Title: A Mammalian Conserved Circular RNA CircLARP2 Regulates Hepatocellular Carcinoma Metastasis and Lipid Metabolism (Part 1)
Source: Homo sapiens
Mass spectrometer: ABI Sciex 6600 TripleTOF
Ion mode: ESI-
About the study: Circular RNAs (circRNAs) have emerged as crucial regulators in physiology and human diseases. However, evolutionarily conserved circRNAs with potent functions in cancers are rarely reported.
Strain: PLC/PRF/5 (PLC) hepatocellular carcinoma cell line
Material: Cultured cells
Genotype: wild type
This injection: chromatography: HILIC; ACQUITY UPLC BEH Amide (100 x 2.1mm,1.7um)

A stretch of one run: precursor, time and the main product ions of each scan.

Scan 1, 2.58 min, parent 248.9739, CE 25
112.9849 ... 75
136.9093 ... 2
180.9117 ... 12
180.9227 ... 8
180.9726 ... 2
213.9286 ... 2
248.9738 ... 100

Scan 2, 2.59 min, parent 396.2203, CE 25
100.9671 ... 79
126.9046 ... 26
174.9566 ... 30
191.9289 ... 23
191.9461 ... 100
214.2138 ... 56
214.2346 ... 24
289.1113 ... 22
328.2333 ... 48
396.2207 ... 62

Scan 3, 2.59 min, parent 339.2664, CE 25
90.0323 ... 4
104.0579 ... 5
203.9374 ... 6
212.2611 ... 5
214.0631 ... 12
254.8548 ... 5
295.2747 ... 6
301.8980 ... 5
339.2674 ... 100

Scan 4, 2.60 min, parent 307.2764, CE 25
102.9561 ... 34
112.9851 ... 3
174.9563 ... 14
176.9605 ... 5
214.9265 ... 6
238.8765 ... 3
250.2549 ... 6
260.9321 ... 6
278.9423 ... 8
307.2766 ... 100

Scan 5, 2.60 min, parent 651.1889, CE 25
174.9555 ... 100
242.9436 ... 53
307.8562 ... 30
421.3883 ... 27
469.2058 ... 92
491.1984 ... 36
515.2167 ... 64
523.4828 ... 28
556.9961 ... 32

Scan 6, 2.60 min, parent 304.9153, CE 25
146.9607 ... 17
174.9558 ... 100
304.9159 ... 3

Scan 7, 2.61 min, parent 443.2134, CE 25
102.9561 ... 37
113.9747 ... 19
229.2451 ... 20
279.1589 ... 17
299.1724 ... 19
307.2772 ... 27
351.2657 ... 100
385.2592 ... 28
407.2393 ... 32
443.2162 ... 81

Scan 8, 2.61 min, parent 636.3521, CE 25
102.9420 ... 7
112.9850 ... 100
213.8420 ... 27
243.3002 ... 9
590.3491 ... 8

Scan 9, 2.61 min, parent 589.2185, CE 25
112.9849 ... 47
300.2883 ... 22
301.9518 ... 28
344.8341 ... 21
351.2649 ... 100
385.2557 ... 74
407.2384 ... 31
407.7814 ... 28
453.2419 ... 55
475.2184 ... 23

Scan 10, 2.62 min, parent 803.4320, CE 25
101.9435 ... 37
114.0380 ... 48
183.0135 ... 38
255.1164 ... 53
355.0744 ... 55
410.0615 ... 41
657.4705 ... 100
735.4454 ... 38

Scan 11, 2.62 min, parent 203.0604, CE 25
114.9381 ... 11
115.9202 ... 3
116.9283 ... 2
118.9657 ... 9
156.9549 ... 2
156.9989 ... 7
158.9973 ... 6
161.0129 ... 100
175.0654 ... 2
203.0606 ... 23

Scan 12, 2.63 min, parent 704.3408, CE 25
82.0055 ... 6
96.9313 ... 6
105.1253 ... 7
112.9848 ... 100
127.9167 ... 6
206.8557 ... 6
213.8885 ... 17
528.7545 ... 7

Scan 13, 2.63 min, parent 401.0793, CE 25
112.9853 ... 59
129.9768 ... 16
174.9557 ... 21
207.0273 ... 17
313.0992 ... 49
331.1081 ... 100
357.0896 ... 86

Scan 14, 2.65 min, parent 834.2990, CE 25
174.9557 ... 100
233.8814 ... 15
235.7840 ... 16
242.9454 ... 29
796.9661 ... 17

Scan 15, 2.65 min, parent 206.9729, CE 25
118.9924 ... 13
162.9826 ... 100
206.9730 ... 48

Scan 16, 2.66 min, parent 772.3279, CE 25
97.0354 ... 9
112.9849 ... 100
205.9668 ... 8
303.8482 ... 9
584.1601 ... 8

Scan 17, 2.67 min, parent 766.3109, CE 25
82.8111 ... 9
92.5969 ... 9
136.6494 ... 9
174.9558 ... 100
214.7283 ... 23
242.9440 ... 12
296.4427 ... 9
345.3035 ... 10

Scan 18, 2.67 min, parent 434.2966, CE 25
117.9472 ... 8
146.9604 ... 9
174.9559 ... 47
217.9657 ... 9
240.9007 ... 8
304.9159 ... 23
334.2130 ... 8
416.8853 ... 9
434.2955 ... 100

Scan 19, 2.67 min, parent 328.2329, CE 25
90.9326 ... 20
146.9230 ... 29
148.8080 ... 15
152.8342 ... 17
174.9563 ... 42
191.9468 ... 100
192.9293 ... 15
197.0611 ... 16
215.0969 ... 28

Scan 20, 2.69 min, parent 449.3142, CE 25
120.9057 ... 66
127.8811 ... 58
136.8939 ... 69
144.9480 ... 62
174.9556 ... 100
319.3352 ... 71
417.3239 ... 62

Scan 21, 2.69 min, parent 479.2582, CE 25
87.8890 ... 6
213.1116 ... 7
274.9031 ... 20
333.2928 ... 31
342.8937 ... 10
365.2824 ... 11
377.2822 ... 100
411.2688 ... 42
411.3603 ... 9
433.2541 ... 11

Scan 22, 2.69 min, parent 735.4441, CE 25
114.0375 ... 22
158.0280 ... 16
174.0571 ... 12
193.8734 ... 5
251.1891 ... 6
255.1149 ... 38
519.3907 ... 9
539.4241 ... 43
620.3782 ... 12
657.4666 ... 100

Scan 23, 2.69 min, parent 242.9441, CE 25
146.9607 ... 25
174.9559 ... 100

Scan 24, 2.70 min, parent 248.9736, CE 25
112.9849 ... 100
136.9097 ... 4
180.9120 ... 15
180.9236 ... 8
180.9731 ... 3
248.9740 ... 97

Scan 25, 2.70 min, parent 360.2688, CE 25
85.1202 ... 50
157.0118 ... 100
160.8142 ... 53
161.8155 ... 46
164.0954 ... 43
174.9138 ... 43
213.9503 ... 92
213.9737 ... 85
224.9395 ... 90
334.8497 ... 47

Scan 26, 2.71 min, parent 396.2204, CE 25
100.9670 ... 62
146.9236 ... 29
174.9556 ... 47
191.9294 ... 23
191.9462 ... 100
192.9292 ... 22
284.2070 ... 23
328.2336 ... 76
343.9756 ... 24
396.2210 ... 49

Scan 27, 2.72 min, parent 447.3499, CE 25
159.0452 ... 7
174.9556 ... 100
175.9613 ... 8
215.2742 ... 9
242.9438 ... 31
356.1864 ... 7
371.2578 ... 8

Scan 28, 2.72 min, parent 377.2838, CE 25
104.9529 ... 5
111.0558 ... 5
135.1723 ... 5
174.9550 ... 9
276.2695 ... 7
301.9028 ... 5
333.2925 ... 100
377.2830 ... 52

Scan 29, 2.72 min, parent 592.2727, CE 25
94.0334 ... 20
100.8851 ... 19
103.9189 ... 29
123.0173 ... 21
174.9558 ... 81
304.9147 ... 53
503.2867 ... 37
506.1457 ... 25
547.2744 ... 85
592.2701 ... 100

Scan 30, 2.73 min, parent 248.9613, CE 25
112.9849 ... 100
136.9095 ... 3
180.9120 ... 14
180.9235 ... 7
180.9731 ... 3

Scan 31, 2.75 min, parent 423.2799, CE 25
96.9589 ... 2
218.9825 ... 6
308.8924 ... 2
423.2802 ... 100

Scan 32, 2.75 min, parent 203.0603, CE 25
114.9379 ... 9
118.9657 ... 10
146.9608 ... 3
156.9553 ... 3
156.9992 ... 7
158.9970 ... 5
161.0128 ... 100
175.0648 ... 3
184.9506 ... 2
203.0603 ... 22

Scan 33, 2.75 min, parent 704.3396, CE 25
112.9849 ... 100
163.0153 ... 5
165.1286 ... 8
170.0945 ... 5
180.9729 ... 13
215.0418 ... 12
414.3725 ... 6

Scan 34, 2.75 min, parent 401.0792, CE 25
112.9851 ... 75
174.9556 ... 13
214.0177 ... 31
248.9071 ... 16
264.9383 ... 14
313.0994 ... 41
331.1093 ... 100
357.0905 ... 61

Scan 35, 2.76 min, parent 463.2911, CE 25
96.9594 ... 13
104.9528 ... 3
112.9850 ... 8
146.9382 ... 8
174.9558 ... 24
190.9286 ... 11
242.9443 ... 9
327.2367 ... 6
395.2211 ... 9
463.2899 ... 100

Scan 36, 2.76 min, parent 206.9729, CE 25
118.9923 ... 14
162.9825 ... 100
206.9729 ... 47

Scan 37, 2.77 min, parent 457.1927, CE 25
118.9653 ... 6
122.9469 ... 2
146.9609 ... 3
160.9767 ... 13
174.9559 ... 33
276.8963 ... 4
304.9142 ... 5
320.8879 ... 6
411.1852 ... 3
457.1926 ... 100

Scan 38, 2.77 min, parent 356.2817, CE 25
112.9848 ... 28
174.9561 ... 100
216.8103 ... 25
288.9378 ... 55

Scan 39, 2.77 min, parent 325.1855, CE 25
144.9423 ... 5
146.9601 ... 3
174.9554 ... 8
188.9316 ... 3
188.9486 ... 7
189.0081 ... 12
252.8809 ... 2
279.8593 ... 3
296.8681 ... 4
325.1844 ... 100

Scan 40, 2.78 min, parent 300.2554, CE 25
76.9022 ... 11
151.1458 ... 10
164.9268 ... 100
174.9568 ... 17
183.9127 ... 29
187.9425 ... 23
231.9338 ... 11

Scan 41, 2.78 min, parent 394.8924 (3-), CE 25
102.9481 ... 4
112.9847 ... 5
146.9381 ... 27
174.9559 ... 44
190.9283 ... 100
214.1897 ... 6
242.9444 ... 17
258.9187 ... 10
283.2436 ... 26
327.2344 ... 50

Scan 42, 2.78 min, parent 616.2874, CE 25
112.9854 ... 10
146.8566 ... 7
174.9563 ... 7
196.0389 ... 9
283.2654 ... 73
304.9165 ... 8
341.0794 ... 7
480.3117 ... 100
548.2946 ... 21
603.1333 ... 8

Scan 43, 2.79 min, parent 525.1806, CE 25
143.0398 ... 4
174.9559 ... 77
232.7758 ... 5
240.7888 ... 4
252.9160 ... 5
304.9157 ... 14
310.8729 ... 6
320.8885 ... 12
457.1925 ... 100

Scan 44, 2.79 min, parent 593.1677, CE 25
83.1088 ... 6
112.9851 ... 10
129.0739 ... 7
174.9562 ... 75
200.8265 ... 7
242.9445 ... 8
252.9158 ... 11
304.9147 ... 28
320.8867 ... 10
457.1926 ... 100

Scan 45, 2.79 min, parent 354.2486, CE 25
174.9553 ... 23
214.7612 ... 19
214.8056 ... 26
214.8270 ... 66
218.9552 ... 26
218.9827 ... 100
252.9919 ... 22
265.0368 ... 24
287.8945 ... 23

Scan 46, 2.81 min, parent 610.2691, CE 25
174.9549 ... 11
205.2554 ... 9
213.8686 ... 34
223.9649 ... 12
279.9931 ... 10
298.0020 ... 33
321.2672 ... 9
397.1566 ... 10
403.1867 ... 12
564.2639 ... 100

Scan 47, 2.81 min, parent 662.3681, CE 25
112.9851 ... 100
158.9754 ... 15
174.9555 ... 21
458.1968 ... 28

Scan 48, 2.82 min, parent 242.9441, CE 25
146.9607 ... 27
174.9558 ... 100

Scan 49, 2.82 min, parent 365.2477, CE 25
133.0399 ... 31
160.9760 ... 92
166.9238 ... 63
174.9558 ... 100
175.7835 ... 32
208.0277 ... 33
228.9648 ... 40
235.9258 ... 35
314.7229 ... 33
321.1106 ... 47

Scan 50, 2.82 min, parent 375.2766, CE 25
102.9495 ... 20
102.9558 ... 100
112.9849 ... 22
174.9563 ... 26
178.8887 ... 18
216.0427 ... 42
291.0924 ... 74
359.1566 ... 75

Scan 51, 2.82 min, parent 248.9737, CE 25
112.9849 ... 100
136.9095 ... 3
180.9120 ... 15
180.9237 ... 8
180.9732 ... 3
248.9739 ... 93

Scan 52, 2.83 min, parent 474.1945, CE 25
146.9749 ... 17
174.9554 ... 10
190.9648 ... 100
214.2140 ... 14
214.2341 ... 12
313.1850 ... 22
343.8633 ... 10
357.1733 ... 58
401.1647 ... 32
474.1942 ... 19

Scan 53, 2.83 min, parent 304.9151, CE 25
146.9608 ... 18
174.9559 ... 100
304.9152 ... 3

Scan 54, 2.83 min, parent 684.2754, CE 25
112.9851 ... 34
175.8438 ... 7
196.0385 ... 13
261.2948 ... 7
283.2660 ... 58
378.6807 ... 8
480.3122 ... 100
529.0468 ... 8
548.2955 ... 30
606.6602 ... 7

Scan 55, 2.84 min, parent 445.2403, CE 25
171.8094 ... 5
188.9986 ... 34
214.0560 ... 19
246.1957 ... 6
301.9440 ... 7
377.8422 ... 6
445.2407 ... 100

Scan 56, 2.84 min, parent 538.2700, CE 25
112.9843 ... 11
177.2126 ... 11
215.8786 ... 19
283.2650 ... 100
321.2604 ... 10
480.3117 ... 90
538.2679 ... 29

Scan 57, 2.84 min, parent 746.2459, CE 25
93.1019 ... 17
112.9847 ... 33
174.9552 ... 29
304.9361 ... 47
564.2654 ... 100
632.2488 ... 27

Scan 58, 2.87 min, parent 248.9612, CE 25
112.9849 ... 100
180.9120 ... 17
180.9234 ... 8
180.9726 ... 3

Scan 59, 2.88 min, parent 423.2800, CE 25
89.1172 ... 2
174.9557 ... 4
208.8771 ... 2
217.8117 ... 2
218.9502 ... 3
218.9826 ... 8
326.9014 ... 3
327.7932 ... 2
397.8185 ... 2
423.2804 ... 100

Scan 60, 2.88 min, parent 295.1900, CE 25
130.9836 ... 8
158.9782 ... 98
164.9271 ... 31
174.9559 ... 9
180.9222 ... 8
213.8793 ... 6
226.9669 ... 6
227.2020 ... 100
248.9103 ... 15
295.1905 ... 33
